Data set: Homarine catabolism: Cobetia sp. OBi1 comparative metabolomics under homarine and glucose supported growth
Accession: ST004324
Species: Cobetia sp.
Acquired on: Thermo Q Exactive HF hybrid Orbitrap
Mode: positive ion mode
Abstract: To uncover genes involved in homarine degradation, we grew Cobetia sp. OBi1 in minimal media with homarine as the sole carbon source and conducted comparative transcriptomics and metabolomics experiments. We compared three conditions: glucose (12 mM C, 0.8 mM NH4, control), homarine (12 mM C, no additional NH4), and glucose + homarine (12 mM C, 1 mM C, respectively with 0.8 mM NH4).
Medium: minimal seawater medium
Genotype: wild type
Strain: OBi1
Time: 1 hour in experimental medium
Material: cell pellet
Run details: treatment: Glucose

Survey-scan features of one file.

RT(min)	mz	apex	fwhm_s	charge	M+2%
20.65	402.884	7.7e3	13	-	-
20.69	198.017	8.0e3	11	-	-
20.69	496.872	7.8e3	7	-	-
20.74	401.887	7.9e3	11	-	-
20.76	115.076	8.3e3	14	-	-
20.81	311.945	8.0e3	37	-	-
20.83	111.081	8.6e3	410	-	-
20.83	391.960	8.1e3	15	-	-
20.86	447.347	2.9e4	6	-	-
20.88	264.922	7.8e3	28	-	-
20.90	258.917	9.5e3	142	-	-
20.91	453.881	8.7e3	30	-	-
20.97	106.066	9.7e3	29	-	-
21.02	533.326	4.4e4	10	-	-
21.02	159.077	1.3e4	11	-	-
21.02	448.351	1.2e4	12	-	-
21.02	158.118	8.5e3	23	-	-
21.02	148.112	8.4e3	17	-	-
21.04	198.017	1.1e4	14	-	-
21.04	316.044	1.0e4	65	-	-
21.04	279.159	9.4e3	334	-	-
21.04	116.144	7.9e3	26	-	-
21.06	229.073	9.3e3	72	-	-
21.06	244.024	8.0e3	36	-	-
21.06	156.077	7.6e3	87	-	-
21.09	257.968	9.0e3	86	-	-
21.11	193.134	7.7e3	29	-	-
21.12	120.081	7.7e3	37	-	-
21.16	98.985	8.0e3	10	-	-
21.18	313.001	8.1e3	33	-	-
21.20	336.860	8.8e3	50	-	-
21.21	414.837	8.1e3	22	-	-
21.21	165.031	8.0e3	51	-	-
21.23	114.559	8.0e3	58	-	-
21.23	122.946	7.7e3	45	-	-
21.27	198.017	9.5e3	14	-	-
21.35	218.896	8.8e3	73	-	-
21.39	447.926	7.9e3	79	-	-
21.40	181.939	9.7e3	44	-	-
21.40	183.078	7.6e3	22	-	-
21.44	122.060	8.6e3	77	-	-
21.46	121.076	7.6e3	27	-	-
21.47	158.986	5.1e4	5	-	-
21.47	198.017	3.0e4	3	-	-
21.47	106.066	1.3e4	11	-	-
21.47	181.048	8.1e3	50	-	-
21.49	169.046	9.8e3	96	-	-
21.56	364.881	7.9e3	76	-	-
21.59	129.102	1.1e4	46	-	-
21.61	158.986	4.9e4	4	-	-
21.61	73.077	4.3e4	4	-	-
21.61	76.076	4.0e4	3	-	-
21.61	117.066	3.7e4	4	-	-
21.61	195.088	3.6e4	5	-	-
21.61	159.077	3.3e4	4	-	-
21.61	198.017	2.9e4	5	-	-
21.61	131.082	2.5e4	4	-	-
21.61	138.055	2.1e4	4	-	-
21.61	130.098	1.6e4	16	-	-
21.61	230.085	1.5e4	5	-	-
21.61	80.948	1.2e4	9	-	-
21.61	132.077	1.2e4	32	-	-
21.61	126.103	8.7e3	13	-	-
21.61	133.097	8.2e3	5	-	-
21.61	156.102	7.6e3	14	-	-
21.65	124.041	6.3e4	269	-	-
21.66	453.881	8.7e3	22	-	-
21.66	256.984	8.0e3	12	-	-
21.66	147.978	7.5e3	65	-	-
21.68	220.133	7.9e3	52	-	-
21.70	144.081	1.2e4	62	-	-
21.75	71.050	8.0e3	10	-	-
21.77	300.943	8.5e3	53	-	-
21.79	199.042	8.2e3	16	-	-
21.85	158.986	3.6e4	4	-	-
21.85	198.017	2.4e4	6	-	-
21.89	180.904	8.1e3	18	-	-
21.89	364.881	7.9e3	10	-	-
21.91	399.891	7.9e3	24	-	-
